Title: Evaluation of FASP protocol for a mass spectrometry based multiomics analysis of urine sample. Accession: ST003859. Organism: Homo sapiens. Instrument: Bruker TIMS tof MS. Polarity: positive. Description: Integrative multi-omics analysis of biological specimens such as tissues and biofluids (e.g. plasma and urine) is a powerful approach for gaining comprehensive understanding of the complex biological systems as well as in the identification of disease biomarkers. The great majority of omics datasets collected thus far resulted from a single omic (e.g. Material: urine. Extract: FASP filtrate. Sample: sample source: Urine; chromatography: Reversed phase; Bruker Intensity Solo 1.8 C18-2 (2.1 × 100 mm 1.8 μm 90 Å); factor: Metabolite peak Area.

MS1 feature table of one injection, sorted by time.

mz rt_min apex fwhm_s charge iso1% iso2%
338.337 0.05 3.4e3 0 - - -
431.173 0.05 2.3e3 0 - - -
814.865 0.05 1.8e3 2 - - -
307.257 0.05 9.4e3 1 1 18 -
279.226 0.05 6.1e3 0 1 16 -
442.863 0.05 4.8e3 5 - - -
349.303 0.05 4.3e3 1 1 27 -
353.261 0.05 4.2e3 2 1 32 -
306.890 0.05 3.4e3 5 - - -
610.906 0.05 3.3e3 1 - - -
507.323 0.05 3.1e3 2 - - -
542.920 0.05 2.5e3 3 - - -
1045.922 0.05 2.4e3 1 - - -
826.846 0.05 2.4e3 3 - - -
678.893 0.05 2.3e3 5 - - -
345.235 0.05 2.1e3 2 - - -
928.826 0.05 1.9e3 4 - - -
309.200 0.05 1.8e3 1 - - -
305.241 0.05 1.8e3 1 - - -
321.236 0.05 1.8e3 0 - - -
910.451 0.05 1.7e3 1 2 69 -
397.225 0.05 9.6e3 1 1 22 -
669.171 0.05 7.6e3 1 1 29 -
709.126 0.05 7.1e3 1 1 31 -
601.184 0.05 6.5e3 1 1 28 -
777.113 0.05 6.4e3 1 1 32 -
359.214 0.05 6.4e3 2 1 26 -
299.157 0.05 5.7e3 1 - - -
441.292 0.05 5.4e3 1 1 33 -
841.962 0.05 5.3e3 1 2 52 -
807.969 0.05 4.8e3 1 2 52 -
505.167 0.05 4.6e3 1 1 24 -
909.948 0.05 4.4e3 1 1 27 -
737.157 0.05 4.3e3 1 - - -
913.086 0.05 4.3e3 1 1 36 -
845.099 0.05 4.1e3 1 1 33 -
425.151 0.05 4.1e3 2 1 24 -
569.446 0.05 4.0e3 1 1 35 -
943.942 0.05 4.0e3 1 1 21 -
321.272 0.05 3.6e3 1 - - -
805.143 0.05 3.5e3 1 1 35 -
389.261 0.05 3.4e3 1 1 31 -
83.021 0.05 3.4e3 1 - - -
533.198 0.05 3.3e3 1 - - -
406.947 0.05 3.2e3 3 - - -
361.230 0.05 3.2e3 0 1 25 -
571.426 0.05 3.1e3 1 1 44 -
453.155 0.05 3.0e3 1 1 27 -
941.117 0.05 2.9e3 1 - - -
746.879 0.05 2.6e3 5 - - -
585.441 0.05 2.5e3 1 1 44 -
392.308 0.05 2.5e3 1 - - -
739.983 0.05 2.4e3 1 - - -
1049.060 0.05 2.4e3 1 - - -
275.122 0.05 2.4e3 2 - - -
403.240 0.05 2.2e3 6 - - -
277.210 0.05 1.9e3 1 - - -
333.143 0.05 1.9e3 2 - - -
944.445 0.05 1.9e3 1 - - -
447.339 0.05 1.8e3 1 - - -
315.188 0.05 1.8e3 4 - - -
553.452 0.05 7.2e3 1 1 45 13
463.297 0.05 5.4e3 2 1 29 -
875.956 0.05 5.0e3 1 1 18 -
773.976 0.05 3.8e3 1 2 50 -
981.072 0.05 3.3e3 1 1 27 -
855.978 0.05 3.2e3 1 - - -
873.130 0.05 3.1e3 1 1 41 -
381.292 0.05 2.9e3 2 1 32 -
889.972 0.05 2.9e3 1 - - -
977.936 0.05 2.7e3 1 - - -
787.991 0.05 2.7e3 1 - - -
577.451 0.05 2.6e3 1 1 52 -
277.101 0.05 2.5e3 2 - - -
894.832 0.05 2.2e3 2 - - -
374.298 0.05 2.1e3 1 - - -
405.255 0.05 2.0e3 1 - - -
399.172 0.05 2.0e3 1 - - -
1009.103 0.05 1.9e3 1 - - -
433.287 0.05 1.9e3 1 - - -
394.324 0.05 1.9e3 2 - - -
792.852 0.05 1.9e3 3 - - -
1113.909 0.05 1.8e3 2 2 88 -
341.262 0.05 1.7e3 1 - - -
317.204 0.05 1.7e3 1 - - -
307.111 0.05 8.4e3 2 1 20 -
135.001 0.05 4.8e3 2 - - -
474.933 0.05 4.4e3 5 - - -
497.390 0.05 3.3e3 1 1 32 -
275.143 0.05 3.1e3 2 - - -
250.175 0.05 2.9e3 1 - - -
277.137 0.05 2.9e3 2 - - -
319.184 0.05 2.7e3 2 - - -
923.964 0.05 2.6e3 1 2 61 -
567.430 0.05 2.6e3 1 1 37 -
821.985 0.05 2.5e3 1 - - -
425.130 0.05 2.2e3 2 1 34 -
876.458 0.05 2.1e3 1 - - -
1079.916 0.05 1.9e3 1 - - -
1011.929 0.05 2.6e3 1 - - -
304.296 0.05 2.1e3 1 - - -
574.157 0.05 1.9e3 1 - - -
957.958 0.06 2.2e3 1 - - -
295.938 0.06 2.8e3 2 - - -
624.839 0.06 2.0e3 5 - - -
907.314 0.06 9.2e3 3 2 83 -
1212.752 0.06 4.4e3 4 1 27 -
1043.121 0.06 2.9e3 3 - - -
378.895 0.06 2.2e3 3 - - -
975.468 0.06 2.2e3 3 - - -
216.920 0.06 2.1e3 4 - - -
1213.254 0.06 2.0e3 3 1 37 -
867.805 0.06 2.0e3 3 - - -
760.812 0.06 1.9e3 5 - - -
840.831 0.06 3.4e3 4 - - -
1145.268 0.06 3.1e3 3 1 20 -
1179.261 0.06 2.5e3 3 - - -
692.825 0.06 2.4e3 4 - - -
446.881 0.06 1.9e3 3 - - -
668.860 0.06 5.9e3 4 - - -
737.348 0.06 5.9e3 3 2 54 -
227.374 0.06 5.2e3 2 - - -
704.858 0.06 4.7e3 4 1 15 -
352.892 0.06 2.1e3 4 - - -
420.879 0.06 2.6e3 4 - - -
884.484 0.06 1.8e3 3 - - -
840.331 0.06 1.8e3 2 - - -
1043.454 0.06 1.7e3 3 - - -
975.301 0.06 6.3e3 4 - - -
242.922 0.06 5.5e3 3 - - -
1077.782 0.06 2.3e3 3 - - -
1088.445 0.06 2.2e3 3 - - -
771.342 0.07 7.9e3 3 - - -
941.308 0.07 7.7e3 3 1 14 -
1246.745 0.07 5.4e3 4 - - -
1224.083 0.07 2.1e3 2 - - -
305.153 0.07 1.8e3 4 - - -
669.362 0.07 1.7e3 4 2 58 -
1009.295 0.07 5.6e3 4 - - -
805.836 0.07 5.1e3 3 - - -
929.475 0.07 4.5e3 3 1 16 -
1077.281 0.07 4.4e3 4 1 21 -
636.872 0.07 4.1e3 3 - - -
1111.274 0.07 3.9e3 4 2 97 -
929.810 0.07 2.6e3 3 - - -
323.106 0.07 2.1e3 2 - - -
568.885 0.07 5.0e3 3 - - -
365.101 0.07 2.9e3 3 - - -
952.471 0.07 2.4e3 3 - - -
908.817 0.07 2.0e3 4 - - -
952.806 0.07 2.0e3 2 - - -
997.462 0.07 5.0e3 3 - - -
998.130 0.07 1.8e3 3 - - -
703.355 0.07 3.5e3 3 - - -
1156.097 0.07 2.4e3 3 - - -
860.839 0.07 1.8e3 4 - - -
1043.288 0.07 4.6e3 4 2 114 -
941.809 0.07 4.0e3 4 - - -
884.151 0.07 3.5e3 3 - - -
1020.123 0.07 5.3e3 3 - - -
1065.783 0.07 2.7e3 3 - - -
444.859 0.07 2.2e3 4 - - -
1020.793 0.07 1.9e3 2 - - -
1144.766 0.08 8.4e3 4 - - -
952.137 0.08 5.1e3 3 1 15 -
1009.796 0.08 3.4e3 3 - - -
997.796 0.08 3.1e3 3 - - -
1088.779 0.08 1.8e3 4 - - -
873.321 0.08 9.5e3 3 2 53 -
1020.458 0.08 3.3e3 3 - - -
975.134 0.08 3.2e3 3 - - -
1066.117 0.08 1.7e3 3 - - -
833.812 0.08 1.7e3 4 1 59 -
1133.769 0.08 2.4e3 3 - - -
907.147 0.08 2.4e3 3 - - -
901.798 0.08 1.8e3 3 1 46 40
261.127 0.08 3.2e3 6 - - -
1088.110 0.08 4.2e3 3 1 19 -
1111.106 0.08 2.2e3 3 - - -
245.096 0.08 2.1e3 4 - - -
1133.434 0.08 2.8e3 3 - - -
861.488 0.08 2.2e3 3 - - -
1179.762 0.09 3.1e3 3 - - -
1145.769 0.09 2.0e3 3 - - -
1065.448 0.09 4.3e3 3 - - -
1280.738 0.10 2.2e3 4 - - -
430.932 0.11 2.0e3 0 - - -
288.918 0.11 2.5e3 6 - - -
217.102 0.31 2.8e3 2 - - -
55.934 0.31 1.9e3 1 - - -
441.315 0.59 2.1e3 25 - - -
189.044 0.69 2.7e3 4 1 20 27
130.999 0.70 2.9e3 6 - - -
205.021 0.70 2.3e3 4 - - -
177.004 0.71 6.2e3 6 - - -
144.990 0.71 4.6e3 6 - - -
40.987 0.71 1.9e3 6 - - -
289.033 0.71 1.7e3 5 - - -
39.962 0.72 3.5e3 6 - - -
358.958 0.72 2.7e3 5 - - -
145.033 0.72 2.7e3 6 - - -
130.039 0.72 2.0e3 7 - - -
145.015 0.73 9.7e3 6 1 5 -
232.925 0.73 7.1e3 6 - - -
187.079 0.73 6.1e3 6 - - -
243.993 0.73 5.0e3 6 - - -
261.002 0.73 4.6e3 6 1 30 30
276.980 0.73 4.4e3 6 1 26 -
229.001 0.73 2.7e3 5 - - -
185.063 0.73 2.6e3 6 - - -
215.918 0.73 2.4e3 5 - - -
131.035 0.73 2.3e3 6 - - -
234.178 0.73 2.2e3 6 1 20 -
261.027 0.74 7.7e3 5 - - -
40.969 0.74 6.9e3 7 - - -
189.095 0.74 6.2e3 6 1 22 16
70.979 0.74 5.6e3 6 - - -
259.012 0.74 4.9e3 5 - - -
260.957 0.74 4.7e3 6 - - -
183.961 0.74 4.3e3 5 - - -
69.982 0.74 4.2e3 6 - - -
346.904 0.74 3.4e3 6 1 15 -
319.000 0.74 3.1e3 6 - - -
140.915 0.74 3.0e3 6 - - -
290.983 0.74 2.9e3 5 1 25 -
65.982 0.74 2.8e3 5 - - -
364.914 0.74 2.6e3 6 - - -
374.936 0.74 2.5e3 6 1 27 21
55.956 0.74 2.5e3 6 - - -
274.970 0.74 2.4e3 5 - - -
301.058 0.74 1.9e3 5 - - -
230.887 0.74 1.9e3 5 - - -
59.048 0.74 1.9e3 6 - - -
200.971 0.74 1.8e3 5 - - -
274.946 0.75 9.7e3 6 - - -
244.018 0.75 7.5e3 5 - - -
216.948 0.75 7.1e3 6 1 18 15
245.015 0.75 6.5e3 5 1 20 19
244.980 0.75 6.1e3 5 1 21 18
426.894 0.75 5.1e3 5 - - -
274.989 0.75 4.9e3 5 1 19 -
556.851 0.75 4.5e3 5 1 47 58
277.004 0.75 4.4e3 6 1 27 15
184.958 0.75 3.9e3 5 - - -
428.893 0.75 3.4e3 4 - - -
234.958 0.75 3.3e3 7 - - -
218.907 0.75 3.0e3 6 - - -
427.896 0.75 2.5e3 5 - - -
99.028 0.75 2.4e3 5 - - -
81.959 0.75 2.2e3 3 - - -
348.936 0.75 2.1e3 5 - - -
306.961 0.75 2.0e3 5 - - -
460.883 0.75 2.0e3 5 1 38 39
372.948 0.75 1.9e3 6 - - -
263.025 0.75 1.9e3 6 - - -
260.013 0.75 1.9e3 6 - - -
476.861 0.75 1.7e3 5 - - -
272.955 0.76 8.4e3 5 - - -
572.828 0.76 6.7e3 4 1 31 40
474.826 0.76 5.9e3 4 1 9 -
588.805 0.76 3.4e3 4 1 26 -
170.925 0.76 2.7e3 6 - - -
262.029 0.76 2.6e3 5 - - -
388.925 0.76 2.6e3 6 - - -
362.881 0.76 2.5e3 5 - - -
398.900 0.76 1.9e3 4 1 38 49
83.020 0.77 5.9e3 3 - - -
310.978 0.77 2.8e3 3 - - -
380.900 0.78 2.0e3 6 - - -
318.933 0.79 4.5e3 6 1 28 29
396.879 0.79 3.3e3 4 - - -
412.856 0.79 2.6e3 4 - - -
284.933 0.79 2.4e3 5 - - -
282.901 0.79 7.2e3 6 - - -
266.923 0.79 6.7e3 6 1 20 15
464.865 0.79 3.6e3 6 1 30 22
548.827 0.79 2.8e3 5 1 28 27
480.841 0.79 2.5e3 6 - - -
730.792 0.79 2.1e3 6 1 34 -
334.909 0.80 9.4e3 6 1 21 25
434.846 0.80 5.4e3 6 - - -
532.851 0.80 4.2e3 5 1 28 -
600.838 0.80 3.6e3 5 1 24 32
668.824 0.80 3.0e3 5 1 30 -
662.805 0.80 2.2e3 5 - - -
250.946 0.80 2.1e3 5 - - -
420.892 0.80 2.1e3 3 - - -
516.875 0.80 2.0e3 5 1 47 -
714.814 0.80 1.8e3 5 1 44 49
386.920 0.80 1.8e3 5 - - -
350.886 0.81 9.6e3 6 1 11 13
486.858 0.81 9.5e3 5 1 23 22
402.896 0.81 8.9e3 6 1 25 -
470.882 0.81 6.6e3 5 1 23 19
203.220 0.81 4.0e3 9 - - -
616.813 0.81 3.4e3 5 1 29 31
366.860 0.81 3.2e3 6 - - -
684.799 0.81 2.8e3 5 1 33 -
700.773 0.81 2.2e3 5 - - -
820.770 0.81 2.1e3 5 1 45 -
632.787 0.81 1.9e3 5 - - -
220.931 0.82 9.6e3 6 - - -
502.833 0.82 9.1e3 5 1 13 23
518.807 0.82 4.9e3 5 - - -
570.819 0.82 4.4e3 5 1 19 -
592.810 0.82 3.7e3 5 - - -
706.791 0.82 3.6e3 5 1 29 -
638.805 0.82 3.5e3 5 - - -
538.868 0.82 3.4e3 5 1 29 -
586.794 0.82 2.7e3 5 - - -
736.810 0.82 2.6e3 4 1 34 37
674.841 0.82 2.5e3 4 1 29 29
752.785 0.82 2.4e3 5 - - -
338.837 0.82 2.2e3 5 - - -
696.834 0.82 1.9e3 5 - - -
768.759 0.82 1.8e3 4 - - -
408.913 0.83 6.4e3 4 1 23 14
508.850 0.83 5.7e3 5 1 16 26
554.844 0.83 5.0e3 5 1 26 -
388.850 0.83 4.7e3 5 - - -
644.822 0.83 4.6e3 4 1 22 -
622.830 0.83 4.5e3 5 1 19 31
492.875 0.83 4.2e3 5 - - -
712.809 0.83 3.7e3 4 1 20 -
690.816 0.83 3.5e3 5 1 32 39
472.812 0.83 3.5e3 4 - - -
204.954 0.83 3.4e3 6 - - -
560.861 0.83 3.1e3 5 - - -
774.776 0.83 2.6e3 5 - - -
728.783 0.83 2.5e3 5 - - -
606.854 0.83 2.5e3 5 1 46 -
722.765 0.83 2.3e3 5 - - -
910.749 0.83 2.2e3 3 - - -
842.763 0.83 2.1e3 4 - - -
804.796 0.83 2.0e3 5 1 40 50
826.788 0.83 1.9e3 4 1 42 44
378.895 0.84 9.3e3 4 - - -
394.868 0.84 9.1e3 4 - - -
236.902 0.84 8.4e3 6 1 17 27
372.876 0.84 7.8e3 5 1 11 23
356.902 0.84 7.6e3 5 1 14 20
446.881 0.84 7.0e3 4 - - -
106.949 0.84 5.4e3 5 - - -
576.836 0.84 4.8e3 5 1 19 -
524.824 0.84 4.8e3 4 - - -
158.962 0.84 4.0e3 5 - - -
340.927 0.84 3.8e3 5 - - -
660.797 0.84 3.7e3 4 - - -
628.848 0.84 3.7e3 4 - - -
252.879 0.84 2.9e3 5 - - -
598.828 0.84 2.8e3 3 - - -
514.868 0.84 2.7e3 4 - - -
758.803 0.84 2.6e3 5 1 31 -
780.794 0.84 2.2e3 5 - - -
796.769 0.84 2.2e3 5 1 42 -
864.754 0.84 2.2e3 3 - - -
540.798 0.84 2.0e3 5 - - -
159.147 0.84 1.7e3 7 - - -
462.855 0.85 6.6e3 4 - - -
174.935 0.85 5.2e3 5 - - -
276.868 0.85 4.7e3 4 - - -
410.843 0.85 4.4e3 5 - - -
326.882 0.85 4.0e3 4 - - -
362.921 0.85 4.0e3 4 - - -
478.829 0.85 3.7e3 4 - - -
310.908 0.85 3.3e3 4 - - -
530.842 0.85 3.1e3 4 - - -
430.908 0.85 3.0e3 4 - - -
342.856 0.85 1.9e3 5 - - -
666.815 0.85 1.8e3 4 - - -
129.137 0.85 1.8e3 9 - - -
582.855 0.85 1.7e3 5 - - -
190.909 0.86 7.1e3 4 - - -
378.834 0.86 5.2e3 4 - - -
124.920 0.86 4.0e3 5 - - -
446.818 0.86 3.7e3 3 - - -
290.843 0.86 2.4e3 4 - - -
650.779 0.86 2.4e3 3 - - -
206.883 0.86 2.4e3 4 - - -
520.822 0.86 2.2e3 2 - - -
576.774 0.86 1.9e3 3 - - -
566.818 0.86 1.8e3 3 - - -
628.785 0.86 1.8e3 2 - - -
316.864 0.87 7.8e3 4 - - -
332.838 0.87 5.4e3 4 - - -
362.859 0.87 4.5e3 3 - - -
294.872 0.87 4.3e3 2 - - -
384.851 0.87 4.0e3 2 - - -
400.824 0.87 3.4e3 3 - - -
394.808 0.87 3.2e3 4 - - -
468.810 0.87 3.1e3 3 - - -
514.804 0.87 2.8e3 3 - - -
604.784 0.87 2.8e3 2 - - -
430.844 0.87 2.7e3 3 - - -
452.835 0.87 2.5e3 3 - - -
582.791 0.87 2.5e3 3 - - -
536.797 0.87 2.5e3 3 - - -
348.812 0.87 2.4e3 5 - - -
672.770 0.87 2.3e3 2 - - -
498.830 0.87 2.2e3 2 - - -
